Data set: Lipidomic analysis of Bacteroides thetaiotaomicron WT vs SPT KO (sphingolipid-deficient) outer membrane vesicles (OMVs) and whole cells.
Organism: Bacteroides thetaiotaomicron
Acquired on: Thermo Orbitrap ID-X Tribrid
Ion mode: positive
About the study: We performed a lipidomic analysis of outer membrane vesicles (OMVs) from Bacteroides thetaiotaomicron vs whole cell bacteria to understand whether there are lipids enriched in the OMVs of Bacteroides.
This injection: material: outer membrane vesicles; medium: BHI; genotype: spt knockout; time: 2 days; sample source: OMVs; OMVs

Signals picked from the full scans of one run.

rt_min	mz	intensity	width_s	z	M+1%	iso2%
8.23	1378.938	8.0e4	2	1	82	-
8.23	674.500	6.9e4	2	-	-	-
8.23	550.483	6.2e4	2	-	-	-
8.23	693.974	5.8e4	2	-	-	-
8.23	445.679	5.6e4	4	-	-	-
8.23	891.418	5.5e4	3	-	-	-
8.23	1078.694	5.4e4	3	-	-	-
8.23	734.958	5.2e4	3	-	-	-
8.24	699.490	2.9e5	4	1	51	-
8.24	823.431	1.7e5	4	1	39	-
8.24	775.476	1.2e5	3	1	43	-
8.24	849.480	8.2e4	5	1	47	-
8.24	1347.991	6.1e4	2	1	76	-
8.24	1327.072	5.3e4	2	1	118	-
8.24	879.435	5.0e4	4	-	-	-
8.24	905.434	4.9e4	4	-	-	-
8.25	761.460	3.3e5	4	-	-	-
8.25	829.448	1.3e5	3	1	45	-
8.25	767.478	7.7e4	3	1	42	-
8.25	843.463	6.8e4	4	-	-	-
8.25	865.419	6.5e4	4	-	-	-
8.25	778.451	6.7e4	5	-	-	-
8.27	515.338	4.8e4	9	-	-	-
8.27	576.499	1.6e5	3	1	41	-
8.28	668.619	1.0e5	3	1	43	-
8.28	1093.899	8.2e4	3	1	64	-
8.28	626.216	6.7e4	2	1	52	-
8.29	513.451	1.1e5	3	1	44	-
8.29	285.242	4.8e4	5	-	-	-
8.29	299.258	3.2e5	3	1	23	-
8.29	271.227	2.6e5	3	1	17	-
8.30	520.436	9.4e4	4	1	47	-
8.30	649.513	8.8e4	3	1	44	-
8.31	625.515	3.3e5	3	1	35	7
8.33	580.494	4.9e4	3	-	-	-
8.34	482.883	9.1e4	13	-	-	-
8.34	716.230	5.3e4	3	1	48	36
8.34	651.567	4.7e4	6	-	-	-
8.35	492.441	2.0e5	4	1	31	-
8.35	475.415	1.1e5	4	1	37	-
8.35	513.371	6.8e4	3	1	44	-
8.35	419.352	5.4e4	4	-	-	-
8.36	504.838	6.5e4	12	-	-	-
8.36	569.381	4.8e4	3	1	35	-
8.39	535.520	7.7e4	10	-	-	-
8.41	590.476	2.7e5	3	1	34	7
8.41	606.441	1.8e5	3	1	34	-
8.41	639.531	1.5e5	3	1	37	-
8.41	282.204	1.4e5	113	-	-	-
8.41	674.428	7.9e4	3	1	43	-
8.41	612.458	5.4e4	4	-	-	-
8.44	581.573	8.0e4	4	1	38	-
8.45	712.489	9.2e4	3	1	55	-
8.45	728.454	4.8e4	3	-	-	-
8.47	737.449	1.7e5	2	2	100	-
8.47	860.427	1.5e5	4	1	48	-
8.47	719.463	1.4e5	2	2	60	-
8.47	790.459	1.2e5	3	1	29	-
8.47	920.416	8.9e4	3	1	37	-
8.47	964.386	6.8e4	4	1	44	-
8.47	497.457	4.7e4	3	-	-	-
8.48	697.481	3.0e5	2	2	106	-
8.48	776.475	2.8e5	3	1	38	12
8.48	846.412	2.5e5	4	1	42	-
8.48	852.429	2.4e5	3	1	42	13
8.48	798.457	2.2e5	3	1	47	14
8.48	708.472	1.5e5	2	2	78	-
8.48	888.400	1.5e5	3	1	50	-
8.48	726.457	1.3e5	2	2	92	-
8.48	1377.988	1.3e5	2	1	71	-
8.48	866.445	1.2e5	4	1	51	-
8.48	801.432	1.1e5	4	1	55	-
8.48	779.450	1.0e5	3	1	37	-
8.48	914.399	9.4e4	3	1	44	-
8.48	928.415	8.9e4	3	1	62	-
8.48	902.416	7.9e4	4	1	60	-
8.48	752.604	7.3e4	3	1	49	-
8.48	753.457	7.2e4	3	2	103	-
8.48	956.388	7.1e4	3	1	65	-
8.48	950.371	7.0e4	4	1	45	-
8.48	930.389	7.0e4	4	1	75	-
8.48	863.403	6.8e4	3	-	-	-
8.48	1047.723	6.8e4	2	-	-	-
8.48	1058.714	6.6e4	2	2	84	-
8.48	400.707	5.4e4	4	-	-	-
8.48	768.434	5.2e4	2	-	-	-
8.48	970.403	4.8e4	4	-	-	-
8.48	1069.706	4.7e4	2	-	-	-
8.48	820.413	1.4e5	3	1	55	-
8.48	377.704	1.0e5	3	2	40	-
8.48	869.419	5.8e4	4	-	-	-
8.49	561.449	1.1e5	5	1	29	-
8.49	1060.347	5.6e4	4	-	-	-
8.50	663.529	9.9e4	3	-	-	-
8.52	967.758	2.2e5	4	1	65	24
8.53	842.576	6.7e4	3	-	-	-
8.53	535.355	6.4e4	4	-	-	-
8.53	825.549	5.0e4	3	1	61	-
8.54	299.258	2.2e5	3	1	18	-
8.54	651.531	7.4e4	6	1	43	-
